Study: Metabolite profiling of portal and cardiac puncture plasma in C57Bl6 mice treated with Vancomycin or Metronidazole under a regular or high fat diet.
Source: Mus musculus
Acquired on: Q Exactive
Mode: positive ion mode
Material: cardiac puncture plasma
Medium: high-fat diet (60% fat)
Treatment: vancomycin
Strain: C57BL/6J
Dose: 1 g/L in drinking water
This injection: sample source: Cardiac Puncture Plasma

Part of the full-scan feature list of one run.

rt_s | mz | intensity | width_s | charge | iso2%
195 | 331.268 | 2.6e5 | 17 | - | -
196 | 291.168 | 1.6e6 | 17 | 1 | 2
196 | 144.981 | 6.0e5 | 1 | - | -
196 | 668.453 | 3.0e5 | 25 | - | -
196 | 146.979 | 2.9e5 | 1 | - | -
196 | 731.521 | 3.7e5 | 14 | 1 | -
196 | 708.445 | 3.2e5 | 14 | 1 | 14
196 | 135.101 | 2.7e5 | 100 | - | -
196 | 86.060 | 3.0e5 | 3 | - | -
199 | 86.060 | 3.0e5 | 2 | - | -
199 | 146.080 | 8.5e5 | 19 | - | -
199 | 74.351 | 3.2e5 | 4 | - | -
199 | 74.350 | 2.3e5 | 3 | - | -
201 | 632.166 | 2.3e6 | 12 | 1 | 12
201 | 74.351 | 4.0e5 | 1 | - | -
202 | 665.164 | 3.8e5 | 7 | 1 | -
202 | 702.129 | 1.9e5 | 8 | - | -
202 | 654.147 | 4.6e5 | 10 | - | -
202 | 611.245 | 4.1e5 | 7 | - | -
202 | 619.158 | 3.0e5 | 9 | - | -
202 | 652.149 | 1.9e6 | 11 | - | -
202 | 614.176 | 9.5e5 | 9 | 1 | -
202 | 684.138 | 5.8e5 | 9 | - | -
202 | 656.125 | 1.9e5 | 10 | 1 | -
203 | 657.198 | 4.4e5 | 10 | 1 | 12
203 | 701.136 | 2.6e5 | 9 | - | -
203 | 649.169 | 2.3e5 | 7 | 1 | -
203 | 199.143 | 1.1e6 | 15 | - | -
203 | 673.177 | 3.0e5 | 10 | - | -
203 | 74.351 | 3.9e5 | 2 | - | -
203 | 667.179 | 7.4e5 | 10 | - | -
203 | 653.153 | 7.1e5 | 11 | - | -
203 | 687.166 | 3.8e5 | 14 | - | -
204 | 685.140 | 2.2e5 | 8 | - | -
204 | 700.132 | 6.1e5 | 9 | - | -
204 | 165.111 | 4.3e5 | 18 | - | -
204 | 654.127 | 3.9e5 | 9 | 1 | -
204 | 79.021 | 3.8e5 | 4 | - | -
204 | 648.161 | 2.1e5 | 9 | - | -
204 | 685.168 | 1.1e6 | 14 | 1 | -
204 | 86.060 | 3.2e5 | 14 | - | -
204 | 668.182 | 3.0e5 | 9 | - | -
204 | 655.152 | 1.9e5 | 10 | - | -
204 | 686.136 | 1.9e5 | 8 | - | -
204 | 668.143 | 1.7e6 | 13 | 1 | 28
204 | 651.139 | 3.0e5 | 16 | - | -
205 | 774.214 | 5.6e5 | 9 | 1 | -
205 | 74.350 | 2.3e5 | 4 | - | -
205 | 74.060 | 2.2e5 | 15 | - | -
206 | 114.091 | 1.4e6 | 13 | 1 | -
206 | 631.157 | 4.6e5 | 13 | - | -
206 | 570.454 | 2.8e5 | 30 | - | -
207 | 667.135 | 1.6e6 | 15 | - | -
207 | 697.205 | 3.7e5 | 16 | 1 | -
207 | 674.129 | 2.3e5 | 10 | 1 | 37
208 | 116.045 | 9.1e5 | 3 | - | -
209 | 702.103 | 1.9e5 | 7 | - | -
209 | 666.126 | 4.6e5 | 16 | - | -
209 | 299.977 | 1.9e5 | 15 | 1 | -
210 | 703.134 | 4.6e5 | 8 | 1 | 65
210 | 669.130 | 3.8e5 | 13 | - | -
211 | 132.065 | 2.0e5 | 12 | - | -
211 | 650.132 | 3.1e5 | 7 | - | -
211 | 114.054 | 2.2e5 | 14 | - | -
212 | 208.063 | 4.7e5 | 10 | 1 | -
214 | 131.056 | 1.9e5 | 7 | - | -
215 | 211.188 | 9.6e5 | 15 | - | -
216 | 181.032 | 4.5e5 | 11 | - | -
217 | 160.054 | 3.9e5 | 14 | 1 | -
217 | 157.071 | 1.7e5 | 12 | - | -
217 | 199.045 | 3.3e5 | 14 | 1 | -
217 | 281.194 | 1.7e5 | 20 | - | -
218 | 116.045 | 2.2e6 | 11 | - | -
218 | 231.071 | 1.8e6 | 15 | - | -
218 | 211.070 | 2.6e5 | 16 | - | -
218 | 131.056 | 2.5e5 | 8 | - | -
218 | 254.100 | 1.9e5 | 12 | - | -
218 | 79.021 | 4.9e5 | 42 | - | -
219 | 556.438 | 2.0e5 | 35 | - | -
219 | 188.066 | 1.1e6 | 16 | - | -
219 | 156.039 | 3.8e5 | 15 | - | -
220 | 121.068 | 2.0e5 | 12 | - | -
220 | 123.050 | 1.7e5 | 2 | - | -
220 | 129.065 | 1.0e6 | 5 | - | -
220 | 115.050 | 6.0e5 | 11 | 1 | -
221 | 240.034 | 6.9e5 | 11 | - | -
221 | 176.037 | 6.9e5 | 12 | - | -
221 | 250.986 | 3.3e5 | 37 | - | -
221 | 218.137 | 1.9e5 | 12 | - | -
221 | 123.050 | 3.3e5 | 2 | - | -
222 | 115.050 | 7.6e5 | 4 | - | -
222 | 309.149 | 2.5e5 | 13 | - | -
222 | 216.122 | 2.5e5 | 12 | - | -
222 | 226.142 | 2.3e5 | 13 | 1 | -
223 | 251.076 | 2.3e5 | 17 | - | -
223 | 247.091 | 1.2e6 | 17 | - | -
224 | 310.145 | 5.0e5 | 12 | - | -
224 | 308.129 | 3.7e5 | 11 | 1 | -
224 | 134.026 | 2.1e5 | 11 | - | -
224 | 210.113 | 1.7e6 | 8 | - | -
224 | 130.049 | 1.4e6 | 6 | - | -
224 | 129.065 | 1.3e6 | 4 | - | -
224 | 208.098 | 3.3e5 | 11 | - | -
224 | 726.141 | 2.2e5 | 10 | 1 | 47
224 | 275.104 | 2.0e5 | 15 | - | -
224 | 147.076 | 1.5e6 | 13 | 1 | -
224 | 137.045 | 1.9e5 | 17 | - | -
224 | 414.118 | 2.7e5 | 13 | - | -
225 | 307.133 | 1.9e5 | 11 | - | -
225 | 193.087 | 1.2e6 | 9 | 1 | -
225 | 330.134 | 1.7e5 | 12 | - | -
225 | 130.049 | 1.4e6 | 2 | - | -
225 | 129.065 | 1.4e6 | 1 | 1 | -
225 | 314.085 | 1.3e6 | 10 | - | -
225 | 313.089 | 7.1e5 | 11 | - | -
225 | 209.117 | 4.4e5 | 9 | - | -
225 | 192.090 | 3.2e5 | 8 | - | -
225 | 158.080 | 2.2e5 | 11 | - | -
225 | 413.122 | 2.1e5 | 12 | - | -
226 | 185.127 | 5.4e5 | 12 | 1 | -
228 | 130.049 | 1.4e6 | 3 | - | -
228 | 199.107 | 2.7e5 | 13 | - | -
228 | 123.059 | 2.4e5 | 3 | 1 | -
229 | 209.137 | 7.3e5 | 15 | - | -
229 | 628.494 | 1.7e5 | 18 | - | -
230 | 154.043 | 3.1e5 | 15 | - | -
230 | 123.050 | 1.8e5 | 4 | - | -
230 | 130.049 | 1.2e6 | 4 | - | -
230 | 133.085 | 2.5e5 | 22 | - | -
230 | 248.111 | 2.3e5 | 14 | - | -
230 | 614.478 | 4.2e5 | 19 | - | -
230 | 132.065 | 2.6e5 | 10 | - | -
231 | 152.099 | 2.6e5 | 15 | - | -
231 | 162.075 | 2.5e5 | 14 | - | -
231 | 90.054 | 1.7e5 | 12 | - | -
234 | 175.086 | 3.7e5 | 10 | 1 | -
234 | 89.059 | 2.6e5 | 19 | - | -
234 | 168.122 | 7.7e5 | 17 | - | -
235 | 230.101 | 5.7e5 | 13 | - | -
235 | 212.091 | 2.1e5 | 17 | - | -
236 | 600.464 | 2.7e5 | 21 | - | -
237 | 86.060 | 4.1e5 | 9 | - | -
238 | 498.285 | 5.7e5 | 13 | - | -
238 | 186.980 | 2.3e5 | 53 | - | -
238 | 131.533 | 7.1e5 | 1 | - | -
238 | 111.020 | 6.4e5 | 1 | - | -
238 | 132.530 | 2.9e5 | 2 | - | -
238 | 112.017 | 2.0e5 | 2 | - | -
239 | 448.334 | 1.7e5 | 14 | 1 | -
240 | 139.049 | 1.5e6 | 9 | - | -
240 | 146.059 | 6.3e5 | 9 | - | -
240 | 480.275 | 5.0e5 | 13 | - | -
241 | 755.553 | 2.4e5 | 10 | - | -
241 | 121.039 | 6.3e5 | 9 | - | -
241 | 267.178 | 4.1e5 | 14 | - | -
242 | 107.052 | 2.0e5 | 11 | - | -
242 | 284.205 | 1.7e5 | 13 | - | -
244 | 136.061 | 2.7e5 | 12 | - | -
244 | 201.061 | 2.5e5 | 10 | - | -
245 | 202.106 | 2.1e5 | 10 | - | -
245 | 178.052 | 1.9e5 | 7 | - | -
245 | 672.520 | 1.9e5 | 13 | - | -
246 | 104.045 | 2.8e5 | 7 | - | -
246 | 147.050 | 2.4e5 | 15 | - | -
246 | 115.045 | 2.1e5 | 2 | - | -
246 | 219.075 | 5.7e5 | 42 | 1 | -
246 | 146.055 | 4.0e5 | 9 | - | -
246 | 161.091 | 1.9e5 | 5 | - | -
246 | 172.096 | 2.1e5 | 10 | - | -
246 | 189.061 | 4.4e5 | 15 | - | -
246 | 679.121 | 2.9e5 | 8 | 1 | -
246 | 327.137 | 2.2e5 | 8 | - | -
247 | 369.349 | 4.0e5 | 6 | - | -
247 | 671.173 | 3.2e5 | 7 | 1 | -
247 | 128.045 | 3.2e5 | 8 | - | -
247 | 652.148 | 2.0e5 | 8 | 1 | -
247 | 231.071 | 4.6e5 | 9 | - | -
247 | 188.066 | 2.9e5 | 10 | - | -
247 | 187.095 | 1.9e5 | 9 | - | -
248 | 116.053 | 2.5e6 | 3 | - | -
248 | 669.175 | 9.6e5 | 7 | - | -
248 | 194.047 | 6.8e5 | 9 | - | -
248 | 214.179 | 4.9e5 | 8 | - | -
248 | 116.046 | 3.8e5 | 3 | - | -
248 | 133.054 | 3.1e5 | 7 | - | -
248 | 174.956 | 1.9e5 | 9 | - | -
248 | 190.106 | 7.7e5 | 9 | - | -
248 | 147.075 | 5.9e5 | 9 | - | -
248 | 188.073 | 5.2e5 | 11 | 1 | -
248 | 115.045 | 4.2e5 | 3 | - | -
248 | 697.205 | 3.6e5 | 7 | 1 | -
248 | 225.158 | 2.7e5 | 7 | - | -
248 | 228.194 | 2.3e5 | 12 | - | -
248 | 481.793 | 2.3e5 | 6 | - | -
248 | 482.787 | 1.8e6 | 7 | 1 | 35
248 | 476.838 | 1.1e6 | 10 | - | -
248 | 478.792 | 6.7e5 | 7 | 1 | -
248 | 667.135 | 5.0e5 | 8 | - | -
248 | 138.090 | 1.8e5 | 9 | - | -
248 | 719.156 | 1.7e5 | 5 | 1 | -
